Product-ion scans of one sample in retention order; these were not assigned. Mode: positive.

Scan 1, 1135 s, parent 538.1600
intense (over 33%): 505.058, 521.159
moderate (8 to 33%): 281.074, 283.075
faint (up to 8%): 282.062, 299.029, 301.020, 520.242

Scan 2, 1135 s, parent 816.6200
intense (over 33%): 631.635
moderate (8 to 33%): 629.636, 630.665
faint (up to 8%): 758.648

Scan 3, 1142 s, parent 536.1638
intense (over 33%): 149.045, 281.051, 299.062, 415.037
moderate (8 to 33%): 147.066, 167.055, 221.084, 223.064, 326.966, 341.018, 344.977, 359.029
faint (up to 8%): 225.043, 239.095, 503.107

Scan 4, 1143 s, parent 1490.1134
intense (over 33%): 732.620, 758.649
moderate (8 to 33%): 746.635, 772.660
faint (up to 8%): 915.664, 941.695, 1431.188

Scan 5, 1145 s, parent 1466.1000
intense (over 33%): 732.657, 733.581, 734.547
moderate (8 to 33%): 746.644, 747.621
faint (up to 8%): 748.610, 915.678, 916.667, 1407.147

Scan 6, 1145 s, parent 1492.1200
intense (over 33%): 732.675, 733.685, 758.721, 759.724, 760.716
moderate (8 to 33%): 734.689, 746.729, 747.695, 772.730, 773.729
faint (up to 8%): 748.766, 774.687, 915.956, 916.838, 941.835, 942.770, 943.889, 1432.260, 1433.330

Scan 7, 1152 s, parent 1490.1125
intense (over 33%): 732.602, 758.621
moderate (8 to 33%): 746.639, 772.663
faint (up to 8%): 915.651, 941.674, 1431.139

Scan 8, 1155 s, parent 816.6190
intense (over 33%): 631.627, 758.642
moderate (8 to 33%): 629.641, 630.676, 675.613

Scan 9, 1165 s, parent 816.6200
intense (over 33%): 631.623, 675.572, 758.693
moderate (8 to 33%): 629.623, 630.534

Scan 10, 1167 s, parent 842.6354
intense (over 33%): 784.641
moderate (8 to 33%): 657.645, 783.580
faint (up to 8%): 655.795, 656.773

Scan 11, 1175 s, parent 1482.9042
intense (over 33%): 760.073, 761.762, 1190.114, 1191.116, 1192.064
moderate (8 to 33%): 646.785, 722.747, 735.781, 749.804, 760.924, 762.651, 766.904, 767.534, 774.936, 780.662, 806.656, 809.751, 857.669, 908.808, 1065.833, 1101.076, 1176.816, 1439.098, 1464.786
faint (up to 8%): 723.938, 736.679, 749.064, 773.788, 807.604, 1177.600, 1188.859, 1476.859

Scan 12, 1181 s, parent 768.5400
intense (over 33%): 146.982, 563.504, 585.485
moderate (8 to 33%): 184.073, 339.290, 340.293, 627.526, 709.478, 768.551
faint (up to 8%): 95.085, 109.101, 121.101, 341.296, 626.523

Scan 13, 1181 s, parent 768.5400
intense (over 33%): 626.611, 627.562, 709.533
moderate (8 to 33%): 585.535, 625.636

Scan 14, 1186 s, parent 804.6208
intense (over 33%): 184.073, 343.194, 457.203, 475.214, 663.535
moderate (8 to 33%): 444.221, 619.564, 621.485
faint (up to 8%): 95.085, 106.888, 109.102, 113.947, 146.982, 149.135, 179.985, 194.042, 211.909, 313.001, 339.291, 449.763, 455.187, 459.866, 478.333, 479.181, 500.244, 502.331, 504.342, 505.356, 528.344, 547.756, 717.339, 761.433

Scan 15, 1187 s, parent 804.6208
intense (over 33%): 746.712, 761.543
moderate (8 to 33%): 619.649, 663.594, 745.643

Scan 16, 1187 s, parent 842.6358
intense (over 33%): 657.625, 701.567
moderate (8 to 33%): 656.670, 784.623
faint (up to 8%): 629.602, 655.625

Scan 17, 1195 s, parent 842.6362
intense (over 33%): 657.717, 784.690
moderate (8 to 33%): 701.705
faint (up to 8%): 656.750

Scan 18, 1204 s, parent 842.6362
intense (over 33%): 657.662, 784.704
moderate (8 to 33%): 701.523
faint (up to 8%): 656.730, 783.768, 799.356

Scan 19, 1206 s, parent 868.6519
intense (over 33%): 683.646, 810.672
moderate (8 to 33%): 727.678
faint (up to 8%): 682.696, 685.605, 808.719, 809.693, 850.627

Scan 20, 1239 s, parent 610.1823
intense (over 33%): 355.071
moderate (8 to 33%): 149.045, 221.085, 239.095, 281.052, 285.010, 299.062, 400.985, 415.037
faint (up to 8%): 266.999, 344.977, 418.996

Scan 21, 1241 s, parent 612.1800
intense (over 33%): 221.084, 355.070, 356.071, 357.068
moderate (8 to 33%): 149.045, 222.085, 223.081, 239.095, 267.000, 281.051, 282.051, 283.048, 285.010, 286.010, 287.007, 299.062, 300.062, 301.059, 402.982, 417.036
faint (up to 8%): 147.065, 150.044, 151.042, 167.055, 225.043, 240.096, 241.092, 268.000, 268.996, 346.973, 400.984, 401.985, 415.037, 416.037, 419.994, 420.993

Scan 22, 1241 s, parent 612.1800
intense (over 33%): 355.111, 356.132, 357.070
moderate (8 to 33%): 579.166
faint (up to 8%): 221.111, 281.137, 283.067, 371.112, 372.123, 373.121, 595.193

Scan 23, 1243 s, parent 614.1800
intense (over 33%): 287.007, 357.068, 358.068, 359.066
moderate (8 to 33%): 149.045, 150.044, 151.042, 221.084, 222.085, 223.081, 239.096, 241.092, 268.996, 281.051, 282.052, 283.049, 284.049, 285.010, 286.011, 288.007, 289.005, 299.063, 300.062, 301.059, 355.070, 356.070, 402.982, 403.983, 404.980
faint (up to 8%): 147.066, 240.097, 268.000, 302.058, 346.974, 419.032, 420.992

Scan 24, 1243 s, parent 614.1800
intense (over 33%): 357.085, 358.080, 359.068
moderate (8 to 33%): 355.121, 356.087, 581.095
faint (up to 8%): 223.186, 283.056, 373.084, 375.130, 597.152

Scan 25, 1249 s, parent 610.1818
intense (over 33%): 355.070
moderate (8 to 33%): 149.045, 221.084, 239.095, 266.999, 281.051, 285.010, 299.062, 400.985, 415.037
faint (up to 8%): 147.066, 344.977, 418.995

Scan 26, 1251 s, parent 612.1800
intense (over 33%): 221.084, 355.070, 356.071, 357.068
moderate (8 to 33%): 149.045, 222.084, 223.081, 239.095, 281.052, 283.048, 285.010, 286.009, 287.007, 299.062, 301.059, 402.982, 417.036
faint (up to 8%): 147.066, 151.041, 167.055, 240.096, 241.092, 266.998, 268.997, 282.051, 300.061, 344.976, 400.985, 401.985, 415.038, 416.039, 420.994

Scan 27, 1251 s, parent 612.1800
intense (over 33%): 355.090, 356.104, 357.114
moderate (8 to 33%): 579.091
faint (up to 8%): 221.094, 281.034, 283.150, 373.205, 595.075

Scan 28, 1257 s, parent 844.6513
intense (over 33%): 786.700
moderate (8 to 33%): 659.718, 703.690
faint (up to 8%): 785.849

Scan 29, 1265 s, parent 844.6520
intense (over 33%): 703.648
moderate (8 to 33%): 659.721, 786.698

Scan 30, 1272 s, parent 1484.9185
intense (over 33%): 1466.987
moderate (8 to 33%): 615.609, 767.649, 782.716, 808.844, 810.795, 854.429, 990.901, 1023.965, 1194.186, 1281.339
faint (up to 8%): 578.548, 648.871, 666.689, 1175.942, 1343.358, 1442.121

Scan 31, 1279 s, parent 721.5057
intense (over 33%): 580.678, 597.590, 703.544
moderate (8 to 33%): 184.106, 185.074, 209.219, 281.249, 521.515, 552.528, 574.463, 575.446, 578.664, 579.686, 591.453, 596.865, 621.480, 661.689, 663.586, 677.075, 686.461, 702.633
faint (up to 8%): 197.103, 269.187, 295.197, 359.186, 379.369, 405.451, 419.202, 426.182, 464.478, 504.271, 505.570, 530.444, 605.645, 689.802, 704.353

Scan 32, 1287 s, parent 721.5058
intense (over 33%): 580.645
moderate (8 to 33%): 184.143, 578.770, 579.709, 596.700, 597.770, 661.791, 703.669
faint (up to 8%): 185.094, 198.072, 463.370, 464.351, 480.381, 506.380, 531.563, 538.623, 563.937, 567.558, 619.419, 623.617, 685.547, 702.826

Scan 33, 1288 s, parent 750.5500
intense (over 33%): 184.058
moderate (8 to 33%): 185.065, 625.628, 626.606
faint (up to 8%): 186.057, 651.694, 652.711

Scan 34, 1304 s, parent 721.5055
intense (over 33%): 184.022
moderate (8 to 33%): 185.060, 506.337, 580.654
faint (up to 8%): 661.546, 702.866, 703.655

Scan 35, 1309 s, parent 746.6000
intense (over 33%): 184.040, 605.605
moderate (8 to 33%): 604.636
faint (up to 8%): 603.593, 746.600

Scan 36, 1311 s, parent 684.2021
intense (over 33%): 149.045, 221.085, 225.044, 341.019, 355.071, 359.029
moderate (8 to 33%): 239.096, 267.000, 281.052, 285.010, 299.063, 342.019, 356.072, 360.030, 400.986, 429.090, 430.091
faint (up to 8%): 147.066, 167.056, 207.033, 222.085, 223.064, 226.044, 286.011, 324.987, 401.986, 415.038, 418.996, 475.004

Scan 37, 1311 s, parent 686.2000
intense (over 33%): 149.045, 221.085, 225.044, 341.018, 342.019, 343.016, 355.071, 356.071, 357.068, 359.029, 360.029, 361.027, 431.088
moderate (8 to 33%): 147.066, 151.042, 167.056, 207.033, 222.085, 223.080, 226.043, 227.040, 239.095, 266.999, 281.052, 283.049, 285.010, 286.010, 287.007, 299.062, 301.060, 400.985, 401.986, 402.983, 429.089, 430.090, 477.002

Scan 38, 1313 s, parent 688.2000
intense (over 33%): 149.045, 221.084, 223.080, 225.043, 341.017, 342.018, 343.016, 344.016, 357.068, 359.031, 360.029, 361.026, 362.027, 363.024
moderate (8 to 33%): 151.042, 222.085, 226.043, 227.039, 239.095, 241.092, 281.051, 283.048, 285.010, 286.010, 287.007, 299.062, 301.058, 345.013, 355.071, 356.071, 358.068, 402.982, 430.088, 431.087, 432.086, 433.087

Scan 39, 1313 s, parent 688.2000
intense (over 33%): 431.150, 432.133, 433.125
moderate (8 to 33%): 343.053, 356.142, 357.123, 358.121, 359.140, 429.149, 430.201
faint (up to 8%): 341.043, 342.091, 344.069, 345.053, 355.113, 361.071, 671.291

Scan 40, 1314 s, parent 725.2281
intense (over 33%): 601.638, 626.613, 666.576, 681.663, 682.581, 707.693
moderate (8 to 33%): 386.344, 551.550, 595.400, 599.618, 600.573, 627.690, 665.594, 667.550, 706.735, 708.510, 716.196
faint (up to 8%): 164.064, 367.295, 438.712, 441.337, 479.552, 481.454, 483.390, 509.344, 531.588, 537.530, 544.733, 579.450, 604.802, 611.511, 637.553, 639.919, 649.556, 664.382, 689.597

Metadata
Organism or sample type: Homo sapiens
Mass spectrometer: LTQ Orbitrap Velos
Sample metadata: material: hepatocarcinoma cell line cells; treatment: mock infection (no virus); method: lipidomics LC-MS/MS positive mode, LTQ Orbitrap Velos; extract: chloroform/methanol lipid phase (MPLEx); time: 72 h
Data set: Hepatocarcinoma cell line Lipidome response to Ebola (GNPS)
